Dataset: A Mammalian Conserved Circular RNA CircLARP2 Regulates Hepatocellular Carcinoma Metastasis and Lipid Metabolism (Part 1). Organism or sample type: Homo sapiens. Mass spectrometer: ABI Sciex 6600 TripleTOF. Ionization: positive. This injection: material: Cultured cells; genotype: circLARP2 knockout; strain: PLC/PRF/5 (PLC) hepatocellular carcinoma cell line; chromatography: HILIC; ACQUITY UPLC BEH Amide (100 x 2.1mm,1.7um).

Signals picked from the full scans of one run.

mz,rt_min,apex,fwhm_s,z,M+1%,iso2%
1417.9071,15.95,3.8e6,7,1,80,-
764.6744,15.95,3.7e6,14,1,63,-
264.2679,15.95,3.3e6,7,1,24,-
1369.9122,15.95,3.2e6,10,1,110,58
310.3096,15.95,2.9e6,10,1,32,-
1395.9275,15.96,2.6e7,8,1,85,39
521.4553,15.96,7.6e6,11,1,32,-
597.4864,15.96,5.2e6,12,1,33,-
1411.8833,15.96,1.8e6,8,1,80,53
955.8178,15.99,1.2e7,8,1,66,23
981.8336,15.99,8.0e6,9,1,62,21
1467.0037,15.99,3.8e6,10,1,97,-
943.8174,15.99,2.9e6,10,1,75,-
790.6899,15.99,2.7e6,16,1,64,-
914.7528,15.99,1.9e6,10,1,54,-
533.5253,16.01,3.1e7,6,1,37,7
815.6978,16.01,6.0e6,30,-,-,-
1450.9782,16.01,5.6e6,15,-,-,-
746.6039,16.01,4.0e6,60,-,-,-
858.7284,16.01,3.7e6,10,1,53,-
894.8087,16.01,3.0e6,7,1,54,24
367.3349,16.01,2.7e6,7,1,24,-
623.5020,16.01,2.7e6,15,1,54,-
1448.0365,16.01,2.3e6,6,1,27,-
1471.9522,16.01,2.1e6,15,1,84,-
920.8246,16.02,2.0e6,11,1,80,-
1421.9410,16.04,2.5e7,9,1,98,52
1443.9222,16.04,3.3e6,9,1,75,64
1445.0154,16.06,2.1e7,12,1,77,35
816.7030,16.06,4.7e6,38,1,51,-
818.7212,16.06,3.4e6,17,-,-,-
1437.9021,16.06,2.2e6,8,1,75,-
814.6846,16.06,2.1e6,21,-,-,-
1128.3135,16.08,4.6e6,7,1,100,99
886.7593,16.08,4.1e6,15,1,51,19
1443.0033,16.11,3.0e7,9,1,89,-
860.7432,16.11,2.9e6,12,1,55,16
1447.9565,16.12,1.6e7,8,1,92,51
1469.9346,16.12,2.3e6,7,1,90,-
1040.8232,16.12,1.9e6,10,1,63,40
